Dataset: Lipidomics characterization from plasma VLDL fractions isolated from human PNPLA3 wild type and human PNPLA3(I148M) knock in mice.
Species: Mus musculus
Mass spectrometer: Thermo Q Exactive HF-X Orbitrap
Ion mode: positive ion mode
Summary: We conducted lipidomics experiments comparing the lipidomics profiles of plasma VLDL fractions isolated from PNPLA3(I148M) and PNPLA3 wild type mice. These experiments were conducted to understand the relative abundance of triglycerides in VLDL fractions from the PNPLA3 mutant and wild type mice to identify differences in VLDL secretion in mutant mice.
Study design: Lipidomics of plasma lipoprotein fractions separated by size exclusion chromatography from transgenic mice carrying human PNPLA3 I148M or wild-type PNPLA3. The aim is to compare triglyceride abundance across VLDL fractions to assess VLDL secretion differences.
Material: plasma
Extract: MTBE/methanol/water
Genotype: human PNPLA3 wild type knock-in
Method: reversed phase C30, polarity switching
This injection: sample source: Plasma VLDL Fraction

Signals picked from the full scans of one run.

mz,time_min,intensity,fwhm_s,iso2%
283.070,19.20,1.2e5,20,-
262.113,19.20,1.2e5,6,-
667.663,19.20,1.1e5,8,-
420.332,19.21,1.6e5,109,-
267.144,19.21,1.4e5,12,-
281.160,19.21,1.3e5,50,-
329.157,19.21,1.1e5,15,-
1017.894,19.23,3.2e5,7,-
995.912,19.23,2.8e5,5,-
335.978,19.23,1.1e5,7,-
210.085,19.23,1.1e5,6,-
217.120,19.24,1.3e5,15,-
279.158,19.24,1.2e5,20,-
258.156,19.24,1.2e5,22,-
341.266,19.25,4.1e5,270,-
415.303,19.25,3.2e5,119,-
372.280,19.25,2.2e5,170,-
209.165,19.25,1.5e5,36,-
211.144,19.25,1.4e5,6,-
513.420,19.25,1.4e5,22,-
343.154,19.25,1.3e5,19,-
216.146,19.25,1.2e5,16,-
633.630,19.27,1.9e5,142,-
263.187,19.27,1.7e5,62,-
277.202,19.27,1.5e5,96,-
373.183,19.27,1.4e5,36,-
278.269,19.27,1.4e5,12,-
304.121,19.27,1.3e5,7,-
210.099,19.27,1.2e5,13,-
201.123,19.27,1.2e5,23,-
875.757,19.27,1.1e5,7,-
458.340,19.27,1.0e5,8,-
249.146,19.28,1.0e5,11,-
413.324,19.30,1.2e5,24,-
275.147,19.30,1.1e5,11,-
357.152,19.33,1.3e5,17,-
294.228,19.33,1.2e5,10,-
668.618,19.33,1.1e5,8,-
591.565,19.34,2.8e5,105,-
265.133,19.34,1.6e5,14,-
243.182,19.34,1.4e5,9,-
299.219,19.34,1.2e5,6,-
309.167,19.36,1.2e5,4,-
228.146,19.36,1.1e5,18,-
261.196,19.37,1.3e5,20,-
542.427,19.39,2.0e5,177,-
971.712,19.39,1.6e5,3,-
966.755,19.40,4.0e5,5,-
360.324,19.40,1.4e5,14,-
430.364,19.40,1.2e5,11,-
281.172,19.42,1.8e5,56,-
531.525,19.42,1.7e5,26,-
272.186,19.42,1.4e5,40,-
510.403,19.42,1.3e5,32,-
248.112,19.42,1.3e5,10,-
262.113,19.42,1.2e5,12,-
222.171,19.42,1.2e5,12,-
549.537,19.42,1.2e5,18,-
220.106,19.42,1.1e5,7,-
286.238,19.42,1.1e5,12,-
271.176,19.42,1.1e5,10,-
213.110,19.43,3.4e5,343,-
369.298,19.43,2.4e5,178,-
740.578,19.43,1.5e5,12,-
744.674,19.45,1.7e5,69,-
252.181,19.45,1.6e5,69,-
499.404,19.45,1.2e5,8,-
339.250,19.45,1.1e5,5,-
328.254,19.46,4.7e5,274,-
916.740,19.46,3.5e5,12,-
637.625,19.46,1.6e5,61,-
354.285,19.46,1.2e5,12,-
840.708,19.47,1.7e5,7,-
291.254,19.47,1.5e5,52,-
407.335,19.47,1.3e5,41,-
562.576,19.49,1.3e5,41,-
432.238,19.49,1.2e5,8,-
309.203,19.50,1.7e5,87,-
267.157,19.50,1.5e5,131,-
207.149,19.50,1.3e5,6,-
659.515,19.50,1.1e5,5,-
341.157,19.52,1.3e5,21,-
235.192,19.52,1.2e5,7,-
257.114,19.52,1.1e5,11,-
270.142,19.53,1.8e5,18,-
203.150,19.53,1.4e5,15,-
294.228,19.53,1.3e5,12,-
353.230,19.53,1.2e5,6,-
325.162,19.55,2.5e5,397,-
313.198,19.55,2.0e5,338,-
224.150,19.55,1.8e5,59,-
321.203,19.55,1.1e5,14,-
785.688,19.56,1.8e5,11,-
222.135,19.56,1.5e5,45,-
723.518,19.56,1.3e5,10,-
327.202,19.56,1.1e5,9,-
406.293,19.58,1.4e5,26,-
229.191,19.58,1.2e5,10,-
228.117,19.58,1.1e5,11,-
409.372,19.58,1.1e5,11,-
947.712,19.59,3.7e5,6,-
293.209,19.59,1.5e5,37,-
246.120,19.59,1.5e5,129,-
216.146,19.59,1.4e5,7,-
240.190,19.59,1.4e5,34,-
466.376,19.59,1.3e5,8,-
295.176,19.59,1.0e5,8,-
866.724,19.61,2.8e5,30,-
286.238,19.61,1.5e5,11,-
283.070,19.61,1.5e5,15,-
301.126,19.61,1.2e5,47,-
647.628,19.61,1.2e5,12,-
233.201,19.61,9.9e4,7,-
275.124,19.62,4.7e5,219,-
997.727,19.62,2.6e5,5,-
268.176,19.62,2.2e5,113,-
378.321,19.62,1.5e5,61,-
444.324,19.62,1.4e5,12,-
430.365,19.62,1.3e5,8,-
240.108,19.62,1.1e5,14,-
315.123,19.62,1.0e5,6,-
409.198,19.64,1.8e5,90,-
360.324,19.64,1.2e5,7,-
337.160,19.65,1.6e5,22,-
458.339,19.65,1.6e5,6,-
228.146,19.65,1.2e5,10,-
561.572,19.66,3.2e5,100,-
240.145,19.66,1.9e5,421,-
340.332,19.66,1.8e5,155,-
341.230,19.66,1.6e5,61,-
688.521,19.66,1.4e5,6,-
706.594,19.66,1.2e5,8,-
276.157,19.66,1.2e5,7,-
816.709,19.68,3.7e5,11,-
265.132,19.68,1.5e5,6,-
210.160,19.69,2.0e5,353,-
277.069,19.69,1.5e5,5,-
821.664,19.69,1.4e5,5,-
898.699,19.71,2.0e5,4,-
323.183,19.71,1.8e5,137,-
661.661,19.71,1.5e5,54,-
369.349,19.71,1.3e5,6,-
218.108,19.71,1.2e5,4,-
240.153,19.71,1.2e5,14,-
723.521,19.71,1.1e5,6,-
250.130,19.71,1.1e5,8,-
894.745,19.72,2.1e5,11,-
791.692,19.72,1.8e5,23,-
390.298,19.72,1.8e5,164,-
248.187,19.72,1.8e5,137,-
414.270,19.72,1.7e5,34,-
510.403,19.72,1.6e5,14,-
278.160,19.72,1.6e5,103,-
257.136,19.72,1.6e5,103,-
261.242,19.72,1.6e5,31,-
339.214,19.72,1.4e5,16,-
365.192,19.72,1.3e5,9,-
201.123,19.72,1.2e5,14,-
1071.939,19.72,1.2e5,15,-
254.161,19.74,1.8e5,401,-
667.663,19.74,1.4e5,9,-
278.269,19.74,1.4e5,10,-
325.260,19.74,1.2e5,15,-
308.243,19.75,2.3e5,310,-
231.120,19.75,1.9e5,316,-
453.325,19.75,1.6e5,26,-
476.307,19.75,1.4e5,42,-
220.106,19.75,1.4e5,22,-
258.156,19.75,1.4e5,17,-
261.196,19.75,1.3e5,38,-
210.085,19.75,1.3e5,5,-
270.156,19.75,1.3e5,10,-
364.306,19.75,1.2e5,14,-
262.113,19.75,1.1e5,16,-
333.240,19.78,1.2e5,20,-
279.158,19.80,1.4e5,23,-
344.176,19.81,3.5e5,252,-
287.147,19.81,2.0e5,275,-
349.234,19.81,1.4e5,25,-
973.727,19.83,4.0e5,6,-
429.319,19.83,1.5e5,24,-
801.495,19.83,1.5e5,60,-
243.182,19.83,1.3e5,4,-
659.514,19.84,1.3e5,17,-
329.157,19.86,1.4e5,27,-
264.181,19.86,1.4e5,11,-
413.324,19.86,1.2e5,25,-
406.329,19.87,3.7e5,210,-
285.167,19.87,2.5e5,521,-
437.193,19.87,2.1e5,93,-
994.786,19.87,2.1e5,4,-
229.105,19.87,1.9e5,94,-
277.202,19.87,1.7e5,12,-
339.251,19.87,1.7e5,8,-
735.638,19.87,1.7e5,13,-
286.238,19.87,1.6e5,27,-
279.144,19.87,1.6e5,11,-
840.709,19.87,1.6e5,4,-
466.376,19.87,1.3e5,9,-
443.183,19.88,3.5e5,148,-
